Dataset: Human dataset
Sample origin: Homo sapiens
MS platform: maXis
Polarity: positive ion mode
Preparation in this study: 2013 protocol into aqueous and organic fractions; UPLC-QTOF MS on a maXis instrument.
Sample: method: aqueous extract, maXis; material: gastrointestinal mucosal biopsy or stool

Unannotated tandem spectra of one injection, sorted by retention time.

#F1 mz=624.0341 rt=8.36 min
strong (>30%): 622.029
medium (5-30%): 477.989 540.005
weak (<5%): 393.970 455.988 475.993 558.016

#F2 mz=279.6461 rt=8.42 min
strong (>30%): 104.106 112.991 125.000 136.929 162.946 180.956 184.074
medium (5-30%): 118.920 135.928 154.942 166.062 185.073 192.957 198.966 210.970 228.974 240.028 240.100

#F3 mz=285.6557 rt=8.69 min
strong (>30%): 104.106 112.989 118.920 136.930 162.944 180.955 184.073 192.956
medium (5-30%): 124.998 130.998 139.029 139.078 154.940 163.014 163.957 172.950 210.968 240.103

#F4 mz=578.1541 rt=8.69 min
strong (>30%): 104.106 158.039 162.944 184.074 198.965 210.966 277.158 296.058 331.211 459.248 475.207 482.738 485.743
medium (5-30%): 254.990 295.193 332.215 478.255 534.285

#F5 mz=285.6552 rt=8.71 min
strong (>30%): 104.108 118.921 136.931 154.941 162.947 180.963 184.074
medium (5-30%): 112.992 121.016 125.001 131.000 192.957 198.966 199.972 210.971 224.114 228.978 240.103

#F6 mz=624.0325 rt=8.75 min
strong (>30%): 622.029
medium (5-30%): 477.989 540.006
weak (<5%): 455.987 558.014

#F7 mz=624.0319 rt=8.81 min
strong (>30%): 622.029
medium (5-30%): 540.004
weak (<5%): 477.990 558.017

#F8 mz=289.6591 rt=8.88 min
strong (>30%): 104.105 112.991 125.001 136.930 154.944 184.072 192.960 199.940 237.992 240.099 256.023
medium (5-30%): 118.915 158.040 176.989 181.019 185.078 198.974 210.969

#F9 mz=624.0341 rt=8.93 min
strong (>30%): 622.030
medium (5-30%): 540.006
weak (<5%): 393.970 477.990 558.017

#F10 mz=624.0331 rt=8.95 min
strong (>30%): 622.029
medium (5-30%): 540.005
weak (<5%): 477.988 558.014

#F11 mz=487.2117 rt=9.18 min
strong (>30%): 150.947 168.958 319.193
medium (5-30%): 178.980 206.972 210.969 224.981 242.994 375.223 392.875 413.178 427.187 431.188 432.183 443.247 447.981 455.179 473.199

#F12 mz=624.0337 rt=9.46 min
strong (>30%): 622.029
medium (5-30%): 477.988 540.005
weak (<5%): 393.973 558.016

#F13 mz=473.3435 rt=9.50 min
strong (>30%): 473.344
medium (5-30%): 150.949 151.025 154.944 162.917 226.995 229.015 262.014 262.882 273.793 281.069 289.876 323.912 363.282 385.869 396.953 423.854 471.247

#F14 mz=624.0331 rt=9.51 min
strong (>30%): 622.029
medium (5-30%): 477.987 540.006
weak (<5%): 558.016 624.034

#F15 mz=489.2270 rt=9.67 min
strong (>30%): 150.946 168.957 224.982 242.993 339.219 475.211
medium (5-30%): 136.934 186.969 206.970 210.967 228.979 321.205 338.098 357.233 433.201 457.205 471.217 476.216

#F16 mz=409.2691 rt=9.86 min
strong (>30%): 113.000 169.025
medium (5-30%): 94.990 97.105 98.976 107.084 111.123 151.015 152.985 170.026 249.900 280.259 284.053 288.944 291.175 323.226 347.998 359.252

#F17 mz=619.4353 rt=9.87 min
strong (>30%): 477.989 540.006 558.016
medium (5-30%): 289.946 309.948 331.955 333.942 351.957 393.970 395.966 413.977 415.974 455.986 457.981 475.993 541.007 602.024 619.437

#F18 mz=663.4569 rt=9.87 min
strong (>30%): 622.025 663.461
medium (5-30%): 151.025 162.041 166.089 271.083 295.189 369.405 418.153 423.837 465.886 476.557 516.723 533.938 539.981 554.711 602.029 623.031

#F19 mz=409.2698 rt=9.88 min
strong (>30%): 112.999 169.025
medium (5-30%): 94.974 94.989 168.956 170.030 213.080 222.119 223.998 238.043
weak (<5%): 95.081 185.891 187.000 223.090 231.001 233.026 356.165 357.861

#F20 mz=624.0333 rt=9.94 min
strong (>30%): 622.029
medium (5-30%): 540.005
weak (<5%): 393.970 455.987 477.988 558.016

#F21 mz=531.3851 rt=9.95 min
strong (>30%): 531.383
medium (5-30%): 136.928 150.947 168.957 186.968 206.974 219.013 273.938 300.120 375.420 389.179 447.222 470.887 471.211 475.215 489.233 495.582 528.727

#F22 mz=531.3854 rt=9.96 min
strong (>30%): 531.385
medium (5-30%): 93.957 150.947 176.957 205.942 214.917 259.248 304.025 313.201 321.912 323.235 335.898 342.982 433.208 447.217 475.210 489.228
weak (<5%): 465.221

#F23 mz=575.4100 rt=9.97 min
strong (>30%): 575.412
medium (5-30%): 100.988 155.020 214.865 274.960 294.902 299.058 315.945 320.044 382.098 403.770 413.894 422.044 449.254 465.890 489.226 508.181 519.732

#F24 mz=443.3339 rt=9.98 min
strong (>30%): 443.333
medium (5-30%): 94.982 136.926 150.951 168.956 208.894 211.841 226.968 229.015 285.958 331.024 341.903 368.775 376.323 396.996 398.202 412.212 430.319

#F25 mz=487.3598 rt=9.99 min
strong (>30%): 487.358
medium (5-30%): 150.946 154.946 168.957 186.969 224.982 228.971 242.990 314.277 321.212 325.077 337.211 339.220 447.213 459.220 471.203 475.221 476.209

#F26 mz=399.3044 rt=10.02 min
strong (>30%): 399.306
medium (5-30%): 97.999 115.961 117.961 128.963 149.984 164.960 168.003 186.927 220.934 288.931 301.006 307.994 313.936 328.989 347.987 355.959 395.976

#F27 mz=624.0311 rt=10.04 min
strong (>30%): 622.029
medium (5-30%): 477.989 540.006
weak (<5%): 393.970 475.993 558.017

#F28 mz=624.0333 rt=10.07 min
strong (>30%): 622.029
medium (5-30%): 540.006
weak (<5%): 475.991 477.989 558.016

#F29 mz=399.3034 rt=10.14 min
strong (>30%): 115.963 373.960 399.309
medium (5-30%): 117.960 119.958 125.992 131.970 207.218 228.915 230.939 247.928 271.328 311.943 329.969 353.955 355.949 393.973 395.992

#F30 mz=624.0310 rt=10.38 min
strong (>30%): 622.029
medium (5-30%): 540.004
weak (<5%): 393.971 477.987 558.013

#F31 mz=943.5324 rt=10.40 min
strong (>30%): 129.101 150.949 343.314 491.236 492.254 495.237 585.220 603.239 925.512 943.530
medium (5-30%): 304.962 489.232 509.250 571.227 624.686 659.243 677.243 910.489

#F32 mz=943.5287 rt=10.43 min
strong (>30%): 341.308 491.238 585.225 943.531
medium (5-30%): 120.085 158.968 214.089 257.131 337.256 464.899 485.233 586.132 603.237 608.850 645.259 659.243 757.501 911.516

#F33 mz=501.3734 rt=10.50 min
strong (>30%): 501.373
medium (5-30%): 136.932 172.959 180.975 209.080 224.964 225.050 271.863 414.972 421.190 480.249
weak (<5%): 169.021 229.015 279.959 289.161 405.957 431.207 483.731

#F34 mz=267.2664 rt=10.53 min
strong (>30%): 150.947 168.954
medium (5-30%): 78.112 95.089 96.957 118.920 136.928 144.922 151.904 154.940 156.890 172.951 181.152 186.969 186.986 200.873 201.039 228.028

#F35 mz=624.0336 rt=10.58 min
strong (>30%): 622.029
medium (5-30%): 477.990 540.007
weak (<5%): 393.971 455.988 558.018

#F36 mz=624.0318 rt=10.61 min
strong (>30%): 622.028
medium (5-30%): 477.989 540.005
weak (<5%): 415.971 558.014 624.028

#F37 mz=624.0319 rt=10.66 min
strong (>30%): 622.029
medium (5-30%): 477.988 540.005
weak (<5%): 475.994 558.016

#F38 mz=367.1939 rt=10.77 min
strong (>30%): 367.193
medium (5-30%): 98.974 145.027 165.057 179.044 188.927 192.044 192.922 216.906 231.065 237.084 238.032 260.101 277.106 280.899 281.171 339.165 365.176

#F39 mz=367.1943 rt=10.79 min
strong (>30%): 367.193
medium (5-30%): 97.968 104.999 106.075 119.017 133.031 151.045 152.018 191.032 209.043 237.076 249.082 351.217
weak (<5%): 103.059 151.009 170.027 188.030 271.097

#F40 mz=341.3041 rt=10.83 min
strong (>30%): 109.097 116.974 124.019 128.988 135.126 139.008 174.996 177.061 193.025 205.049 210.049 223.066 240.112 241.082 263.095 319.195 321.213 337.202

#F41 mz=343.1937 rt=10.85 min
strong (>30%): 343.193
medium (5-30%): 97.964 104.999 105.071 107.085 121.101 131.014 145.031 147.114 184.035 223.067 287.237 303.216 319.193 320.197 337.206 339.215 341.299

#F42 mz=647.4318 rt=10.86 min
strong (>30%): 343.193
medium (5-30%): 327.216 344.197 361.205 367.193
weak (<5%): 345.198 362.208 368.193

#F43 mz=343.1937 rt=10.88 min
strong (>30%): 337.204 343.192
medium (5-30%): 105.072 123.010 136.113 147.046 147.116 171.029 179.133 181.053 201.039 205.055 303.218 305.252 319.196 320.202 321.230 341.205

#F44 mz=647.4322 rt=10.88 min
strong (>30%): 343.193
medium (5-30%): 344.197 345.199 361.203 362.208 367.194
weak (<5%): 109.099 327.218 328.214 368.198 629.454

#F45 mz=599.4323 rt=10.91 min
strong (>30%): 319.193 337.203
medium (5-30%): 320.198 338.208 339.211 355.213
weak (<5%): 152.198 303.219 321.199 337.261 339.244 343.192

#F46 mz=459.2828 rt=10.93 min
strong (>30%): 191.004 319.192 459.284
medium (5-30%): 113.000 136.053 155.010 165.129 228.949 263.069 337.202 343.198 365.298 366.305 367.318 427.257 433.095 438.124 441.279

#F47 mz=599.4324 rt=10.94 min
strong (>30%): 319.193 337.205
medium (5-30%): 320.198 338.206 341.306
weak (<5%): 123.109 155.018 261.036 275.121 318.952 319.261 321.195 336.318 338.939 355.221 357.220 409.227 454.122

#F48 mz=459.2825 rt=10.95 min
strong (>30%): 191.005 319.191 459.283
medium (5-30%): 66.892 134.985 135.124 173.000 175.000 321.207 337.201 338.205 344.207 361.207 365.298 366.311 441.262 457.303 457.347

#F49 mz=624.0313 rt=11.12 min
strong (>30%): 622.029
medium (5-30%): 477.989 540.005
weak (<5%): 455.985 558.014 624.035

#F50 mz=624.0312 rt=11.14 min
strong (>30%): 622.029
medium (5-30%): 477.989 540.006 558.014
weak (<5%): 475.993

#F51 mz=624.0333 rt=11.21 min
strong (>30%): 622.029
medium (5-30%): 540.006 558.016
weak (<5%): 475.994 477.989

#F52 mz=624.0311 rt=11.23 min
strong (>30%): 622.029
medium (5-30%): 540.005
weak (<5%): 455.985 475.993 477.989 558.015

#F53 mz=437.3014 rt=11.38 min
strong (>30%): 113.000 169.026
medium (5-30%): 71.974 94.990 130.016 131.006 136.997 141.954 144.919 168.965 170.032 198.031 206.975 269.127 275.293 331.206 359.275 376.053

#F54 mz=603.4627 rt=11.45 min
strong (>30%): 321.209 339.219
medium (5-30%): 319.192 320.195 322.214 337.205 340.221 357.230 358.235
weak (<5%): 309.118 338.210 338.947 362.231

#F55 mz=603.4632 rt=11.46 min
strong (>30%): 321.210 339.220
medium (5-30%): 319.192 322.213 337.203 340.223 341.219 357.229 533.212
weak (<5%): 309.116 325.204

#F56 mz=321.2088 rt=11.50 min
strong (>30%): 93.064 95.089 97.105 119.019 121.102 135.128 140.991 149.135 156.888 161.856 167.144 169.052 223.093 236.860 247.241 319.195 319.332 321.207

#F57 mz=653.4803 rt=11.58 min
strong (>30%): 371.225 372.232
medium (5-30%): 155.050 181.010 188.107 268.829 296.120 297.357 306.982 332.206 353.107 369.210 371.104 387.223 389.234 390.240 543.704 578.166

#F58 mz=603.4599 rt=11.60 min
strong (>30%): 321.212 339.219 340.232
medium (5-30%): 286.126 296.168 319.192 322.207 323.202 337.208 338.211 339.373 340.014 357.229 397.301 449.756 453.245 467.193 481.925

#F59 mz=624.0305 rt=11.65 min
strong (>30%): 622.028
medium (5-30%): 477.987 540.005
weak (<5%): 455.983 558.016

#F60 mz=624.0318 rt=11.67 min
strong (>30%): 622.029
medium (5-30%): 477.987 540.005 558.015
weak (<5%): 393.969 455.985 475.993

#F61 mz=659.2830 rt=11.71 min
strong (>30%): 659.285
medium (5-30%): 117.086 184.070 205.075 215.966 296.116 345.260 372.245 377.254 379.926 438.495 438.691 475.662 518.308 525.305 537.139 573.130 645.302

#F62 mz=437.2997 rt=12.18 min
strong (>30%): 113.000 169.025
medium (5-30%): 95.085 107.092 136.995 140.019 158.038 171.032 176.989 185.992 242.998 246.932 265.142 266.284 349.805 350.978 394.842 401.231

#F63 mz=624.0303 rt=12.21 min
strong (>30%): 622.029
medium (5-30%): 477.990 540.004 558.014
weak (<5%): 393.970 415.975 455.987 475.993 624.032

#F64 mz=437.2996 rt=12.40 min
strong (>30%): 112.999 169.026
medium (5-30%): 94.990 95.081 112.978 115.000 129.966 136.930 136.999 156.887 159.000 170.028 171.034 173.126 184.889 185.002 252.875 420.149

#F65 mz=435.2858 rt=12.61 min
strong (>30%): 113.000 169.025
medium (5-30%): 94.990 109.103 111.964 139.019 141.956 156.018 171.027 183.053 266.282 276.953 279.047 294.960 300.810 302.978 339.284 345.985

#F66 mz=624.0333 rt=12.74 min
strong (>30%): 622.028
medium (5-30%): 477.989 540.006
weak (<5%): 393.969 455.988 558.013 624.033

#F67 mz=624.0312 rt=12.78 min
strong (>30%): 622.029
medium (5-30%): 477.988 540.007
weak (<5%): 393.970 455.986 475.993 541.007 558.017

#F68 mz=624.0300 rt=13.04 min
strong (>30%): 622.029
medium (5-30%): 477.987 540.005 558.017
weak (<5%): 393.968 455.989 624.029

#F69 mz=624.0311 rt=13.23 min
strong (>30%): 622.029
medium (5-30%): 477.989 540.006 558.017
weak (<5%): 393.969 455.987

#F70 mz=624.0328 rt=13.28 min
strong (>30%): 622.029
medium (5-30%): 477.987 540.006
weak (<5%): 393.972 475.993 558.015

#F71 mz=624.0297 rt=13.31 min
strong (>30%): 622.028
medium (5-30%): 477.986 540.006
weak (<5%): 455.985 541.004 558.018 624.032

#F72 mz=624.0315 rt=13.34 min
strong (>30%): 622.029
medium (5-30%): 540.005 558.016
weak (<5%): 475.993 477.988

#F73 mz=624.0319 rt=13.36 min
strong (>30%): 622.028
medium (5-30%): 540.005
weak (<5%): 455.986 475.991 477.989 558.015

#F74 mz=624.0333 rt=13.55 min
strong (>30%): 622.029
medium (5-30%): 477.986 540.007
weak (<5%): 393.968 455.985 475.993 558.015
